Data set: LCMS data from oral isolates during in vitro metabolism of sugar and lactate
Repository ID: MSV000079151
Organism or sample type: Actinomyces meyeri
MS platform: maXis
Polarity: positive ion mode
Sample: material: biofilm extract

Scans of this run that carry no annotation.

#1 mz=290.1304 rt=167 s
103.0513:222 107.0934:116 110.0710:198 119.0828:132 120.0811:999 121.0872:122 156.0775:431 156.9117:120 218.1370:132 228.9795:116 250.0952:124 257.0832:146 263.0560:132 267.1050:284 280.1718:158 285.1248:200 288.2339:238 290.1294:122

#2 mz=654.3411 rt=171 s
135.9560:160 185.0882:186 229.1177:362 230.1163:138 256.1315:360 268.1253:143 287.1301:284 297.1818:169 332.1458:210 380.2341:153 441.3084:138 461.9893:138 473.2561:172 485.2373:362 581.1152:143 622.0400:265 642.0014:153 654.3463:999

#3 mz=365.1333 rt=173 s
134.0598:132 135.0780:111 171.0787:134 181.0947:124 186.1104:124 217.1123:128 240.0820:120 251.0939:126 258.0702:128 264.9930:107 270.9057:109 295.1439:130 309.0135:116 319.1037:138 320.9551:114 327.0770:130 361.0325:122 365.1326:999

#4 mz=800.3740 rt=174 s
171.0749:301 242.1463:217 258.1149:149 260.1266:226 265.1161:147 272.1262:264 300.1212:609 339.1276:182 372.1449:229 400.0605:173 430.1915:152 442.4463:152 513.2645:520 514.2711:166 523.2605:224 528.1671:210 747.1032:154 800.3738:999

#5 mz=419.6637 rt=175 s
149.0307:126 259.0526:137 263.1044:120 287.0795:124 287.1098:126 290.1291:175 306.9703:126 340.7101:165 375.2135:137 378.0020:133 379.0785:145 384.1443:128 387.4081:143 396.6841:135 416.1577:120 417.4253:124 418.1209:120 419.6632:999

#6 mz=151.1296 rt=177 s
84.9343:76 105.0580:84 107.0707:82 116.9274:76 118.0664:73 118.9829:76 120.0811:239 122.0152:72 122.0965:73 129.9895:68 131.0695:99 132.0031:142 134.0965:539 135.1032:999 136.1082:145 137.1118:72 141.9591:74 151.1304:390

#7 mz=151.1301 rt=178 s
96.0478:132 103.0522:107 108.0780:81 118.0643:88 120.0787:158 121.0854:121 122.1053:110 128.0210:103 128.9817:118 130.9625:96 131.8568:101 132.0046:204 134.0972:281 135.1031:999 136.1046:105 148.1113:96 149.1194:114 151.1299:287

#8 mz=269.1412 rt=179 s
103.0537:235 120.0806:999 129.1047:174 130.0631:214 131.0657:140 132.0837:162 141.1044:124 142.0626:198 147.1113:235 154.0677:136 159.0915:264 170.0604:235 175.0900:216 191.8832:124 204.1335:499 216.1310:193 227.0793:131 269.1433:235

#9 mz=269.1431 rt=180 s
93.0695:98 103.0532:268 120.0800:999 121.0832:290 129.1025:167 130.0643:205 130.0864:105 132.0812:270 142.0633:95 147.1111:218 159.0917:284 170.0579:168 175.0859:145 186.1205:106 187.1042:186 204.1343:458 244.1144:95 269.1418:156

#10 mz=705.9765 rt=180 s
171.0839:151 173.1282:125 195.0833:143 300.1154:132 382.3481:158 397.1241:127 405.2119:134 472.2132:125 474.6555:167 497.9894:134 512.2125:136 602.0305:149 622.0402:132 637.3202:125 644.0035:999 645.0216:145 703.4161:138 705.9771:235

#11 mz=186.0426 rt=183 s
97.9884:58 107.0486:999 108.0530:124 121.0641:202 132.9955:50 141.1257:52 149.0587:216 150.0622:76 153.0928:93 155.8912:56 161.0293:52 163.9365:52 163.9805:53 164.9804:55 169.0000:53 175.0030:52 177.9951:52 181.9906:140

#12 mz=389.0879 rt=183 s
107.0484:200 124.9680:166 162.9831:215 180.9784:502 181.9809:165 182.9766:114 211.9759:115 222.9832:119 223.9960:308 238.9989:186 240.9976:547 241.0353:163 242.0057:160 242.9949:163 250.9953:179 327.0310:105 345.0397:118 387.0525:999
